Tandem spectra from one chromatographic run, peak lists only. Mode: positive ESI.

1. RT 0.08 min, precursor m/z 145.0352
++++, > 50 %: m/z 84.9598 / 122.0192
+++, 15–50 %: m/z 102.9702 / 120.9808
++, 4–15 %: m/z 56.9652 / 97.0075 / 121.9662
+, ≤ 4 %: m/z 85.0284 / 85.9630 / 99.0441 / 116.0022 / 118.9677 / 126.9719 / 134.0123 / 135.0076 / 138.9910

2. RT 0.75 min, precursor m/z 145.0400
++++, > 50 %: m/z 84.9598 / 122.0192
+++, 15–50 %: m/z 102.9702 / 120.9808
++, 4–15 %: m/z 56.9653 / 97.0075 / 99.0441 / 121.9661
+, ≤ 4 %: m/z 71.0495 / 81.0337 / 85.0285 / 85.9631 / 97.0286 / 100.0757 / 104.0086 / 134.0123 / 135.0076 / 138.9913

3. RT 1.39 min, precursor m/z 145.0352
++++, > 50 %: m/z 84.9598 / 122.0192
+++, 15–50 %: m/z 102.9703 / 120.9809
++, 4–15 %: m/z 56.9653 / 97.0077 / 121.9661
+, ≤ 4 %: m/z 71.0495 / 85.0284 / 85.9632 / 86.9558 / 99.0442 / 104.0087 / 134.0125 / 135.0076 / 138.9914 / 145.0351

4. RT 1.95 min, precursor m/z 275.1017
++++, > 50 %: m/z 275.1025
++, 4–15 %: m/z 232.0843 / 232.9284
+, ≤ 4 %: m/z 51.9777 / 54.9515 / 229.8896 / 244.0692 / 250.9371

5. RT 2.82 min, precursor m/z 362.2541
++++, > 50 %: m/z 362.2534
+++, 15–50 %: m/z 70.0654 / 154.0856
++, 4–15 %: m/z 120.0808 / 242.2767

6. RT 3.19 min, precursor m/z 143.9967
++++, > 50 %: m/z 84.9598
+++, 15–50 %: m/z 79.0180 / 88.0232 / 102.9702 / 120.9808 / 122.0192
++, 4–15 %: m/z 56.9652 / 70.0128 / 97.0075 / 120.0235 / 121.9660
+, ≤ 4 %: m/z 81.0144 / 97.0285 / 116.0019 / 125.9861 / 134.0123 / 138.9912 / 143.9969

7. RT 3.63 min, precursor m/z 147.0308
++++, > 50 %: m/z 124.0149
+++, 15–50 %: m/z 84.9598 / 122.0195 / 123.9644 / 142.0255
++, 4–15 %: m/z 83.0493 / 88.9525 / 97.0076
+, ≤ 4 %: m/z 56.9653 / 64.9277 / 69.0336 / 83.0130 / 105.9535 / 111.0449 / 122.0270 / 123.0229 / 138.0332

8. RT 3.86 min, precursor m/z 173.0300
++++, > 50 %: m/z 122.0192 / 150.0142
+++, 15–50 %: m/z 148.9770
++, 4–15 %: m/z 95.0854 / 99.0033 / 105.0334 / 125.9610 / 130.9665 / 132.0035 / 149.9405
+, ≤ 4 %: m/z 71.0493 / 89.9394 / 90.9031 / 97.0075 / 107.9502 / 131.9291 / 131.9743 / 173.0303

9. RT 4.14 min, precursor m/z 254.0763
++++, > 50 %: m/z 133.0647 / 231.0609 / 254.0764
++, 4–15 %: m/z 109.9415 / 134.0677 / 234.1447 / 243.0542

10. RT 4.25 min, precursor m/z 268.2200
++++, > 50 %: m/z 81.0700 / 177.1636 / 223.1701 / 261.2947
+++, 15–50 %: m/z 240.0887

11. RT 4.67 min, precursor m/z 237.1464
++++, > 50 %: m/z 178.1223
++, 4–15 %: m/z 51.0170 / 58.9039 / 59.0496 / 80.9196 / 99.1149 / 155.9624 / 172.9776 / 213.9230 / 237.1471

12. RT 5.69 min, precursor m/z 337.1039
++++, > 50 %: m/z 337.1043
+, ≤ 4 %: m/z 53.0197 / 67.0701 / 73.0867 / 92.9543 / 174.8050 / 213.8385

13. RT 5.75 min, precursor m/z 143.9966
++++, > 50 %: m/z 79.0180 / 88.0232
+++, 15–50 %: m/z 56.9652 / 84.9598 / 121.9661
++, 4–15 %: m/z 62.9294 / 70.0128 / 97.0284 / 102.9702 / 122.0192
+, ≤ 4 %: m/z 59.0496 / 80.0160 / 81.0145 / 89.0210 / 90.0196 / 103.9555 / 116.9718 / 120.9808

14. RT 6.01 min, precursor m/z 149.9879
++++, > 50 %: m/z 87.0041
+++, 15–50 %: m/z 67.9352 / 86.0258 / 105.0335 / 113.9637 / 122.0191 / 126.9719 / 128.0191 / 131.9740 / 144.9824
++, 4–15 %: m/z 86.0064 / 95.0309 / 96.0092 / 100.0242 / 109.0762 / 111.9680 / 140.0297 / 140.9514

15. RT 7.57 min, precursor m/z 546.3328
++++, > 50 %: m/z 375.1722
+++, 15–50 %: m/z 319.1101 / 431.2344 / 487.2999
++, 4–15 %: m/z 57.0703 / 80.8714 / 84.9608 / 92.0168 / 263.0448 / 349.7566 / 382.7288 / 484.3973 / 524.9976

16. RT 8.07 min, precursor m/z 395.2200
++++, > 50 %: m/z 173.0107 / 174.9900 / 189.0057 / 331.1775 / 349.1885
+++, 15–50 %: m/z 116.9720 / 116.9843 / 158.9950 / 177.0053 / 187.0262 / 199.0257 / 203.0205 / 209.0830 / 313.1670 / 367.1989
++, 4–15 %: m/z 157.0156 / 185.0110 / 191.0213

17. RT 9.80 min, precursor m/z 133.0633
++++, > 50 %: m/z 89.0020 / 98.0072
+++, 15–50 %: m/z 99.0062 / 117.9594 / 133.0634
++, 4–15 %: m/z 65.0262 / 86.0963 / 88.0042 / 90.0005 / 112.0185 / 123.9643

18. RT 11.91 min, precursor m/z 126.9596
++++, > 50 %: m/z 84.9598
+++, 15–50 %: m/z 102.9702 / 120.9808
++, 4–15 %: m/z 56.9652 / 67.9352 / 102.9562 / 116.9718
+, ≤ 4 %: m/z 57.9353 / 59.0609 / 83.0130 / 84.0098 / 85.0760 / 85.9454 / 85.9630 / 92.0182 / 103.9558 / 104.9517 / 121.9665

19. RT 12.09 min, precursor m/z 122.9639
++++, > 50 %: m/z 79.0180
+++, 15–50 %: m/z 56.9652 / 70.0128 / 88.0231
+, ≤ 4 %: m/z 61.0076

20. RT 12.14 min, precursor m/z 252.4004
++++, > 50 %: m/z 113.9638 / 155.9747 / 159.9692 / 220.8846 / 243.8993
+++, 15–50 %: m/z 131.9746 / 141.9587 / 149.9857 / 178.9908 / 219.8761 / 228.9226 / 246.9330
++, 4–15 %: m/z 90.9478 / 102.9481 / 202.8729 / 203.8813 / 224.8984 / 242.8920

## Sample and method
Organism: Homo sapiens
Acquired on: Q Exactive
Time: 12:00 h
Extract: 80% methanol
Material: saliva
Dataset: SEED - Saliva Dataset
